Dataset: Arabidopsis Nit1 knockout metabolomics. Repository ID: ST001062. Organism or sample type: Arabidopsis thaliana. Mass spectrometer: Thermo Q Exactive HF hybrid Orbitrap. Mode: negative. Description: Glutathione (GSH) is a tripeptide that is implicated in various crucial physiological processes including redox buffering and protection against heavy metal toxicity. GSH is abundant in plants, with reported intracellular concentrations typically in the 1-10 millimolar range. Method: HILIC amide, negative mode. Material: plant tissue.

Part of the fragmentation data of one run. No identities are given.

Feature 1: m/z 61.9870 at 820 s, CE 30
61.987,100

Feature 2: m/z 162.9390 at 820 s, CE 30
116.920,5;
61.987,100

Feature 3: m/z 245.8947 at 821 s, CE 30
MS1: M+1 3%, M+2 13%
245.895,41;
217.244,4;
199.901,40;
61.987,100

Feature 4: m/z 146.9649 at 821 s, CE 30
61.987,100

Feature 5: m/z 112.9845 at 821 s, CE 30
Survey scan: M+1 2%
106.996,83;
71.339,78;
68.995,100;
57.184,71

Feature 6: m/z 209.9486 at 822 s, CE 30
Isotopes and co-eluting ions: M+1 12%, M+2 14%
209.949,73;
61.987,100

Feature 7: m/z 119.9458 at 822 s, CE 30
103.627,6;
90.436,6;
76.688,5;
61.987,100

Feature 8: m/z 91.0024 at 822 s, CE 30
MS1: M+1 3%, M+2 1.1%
78.338,96;
55.733,100;
55.359,99;
50.973,88

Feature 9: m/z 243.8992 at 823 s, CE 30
243.899,42;
197.906,41;
61.987,100

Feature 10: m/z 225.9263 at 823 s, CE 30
225.926,63;
61.987,100

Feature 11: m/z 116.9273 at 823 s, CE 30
116.927,100;
104.996,2;
99.924,15

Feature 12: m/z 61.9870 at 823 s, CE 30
61.987,100

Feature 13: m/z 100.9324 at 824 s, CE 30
100.932,100;
73.028,16

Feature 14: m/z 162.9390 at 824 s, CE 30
116.920,5;
61.987,100

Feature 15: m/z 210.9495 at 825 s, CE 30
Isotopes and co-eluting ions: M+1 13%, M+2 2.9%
210.949,75;
182.884,3;
61.987,100

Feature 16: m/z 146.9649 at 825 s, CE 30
61.987,100

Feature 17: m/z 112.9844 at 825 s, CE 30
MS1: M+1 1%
109.378,100;
84.698,97;
58.115,94

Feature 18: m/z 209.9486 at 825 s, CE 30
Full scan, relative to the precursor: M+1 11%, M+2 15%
209.949,71;
61.987,100

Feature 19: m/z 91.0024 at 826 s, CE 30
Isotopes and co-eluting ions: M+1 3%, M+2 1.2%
64.106,100;
51.187,98

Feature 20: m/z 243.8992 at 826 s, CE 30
243.899,40;
197.906,39;
61.987,100

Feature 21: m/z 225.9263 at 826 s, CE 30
225.926,59;
61.987,100

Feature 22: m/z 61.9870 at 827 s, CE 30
61.987,100

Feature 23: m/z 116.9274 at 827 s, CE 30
116.927,100;
99.925,18;
73.028,2

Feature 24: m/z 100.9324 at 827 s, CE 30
100.932,100;
85.003,6;
73.028,9;
59.013,7

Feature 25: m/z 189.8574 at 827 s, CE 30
189.858,16;
161.875,50;
143.864,100;
61.987,20

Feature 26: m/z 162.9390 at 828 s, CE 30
116.919,5;
61.987,100

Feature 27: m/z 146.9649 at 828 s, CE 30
61.987,100

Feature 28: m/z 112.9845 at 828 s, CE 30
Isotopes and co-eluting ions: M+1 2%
68.995,100;
67.122,50;
63.490,55;
61.258,54;
56.260,57

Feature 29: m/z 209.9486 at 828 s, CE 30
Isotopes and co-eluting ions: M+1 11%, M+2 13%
209.949,79;
61.987,100

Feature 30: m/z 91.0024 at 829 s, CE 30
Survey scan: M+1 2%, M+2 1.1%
74.327,91;
70.621,86;
62.407,100
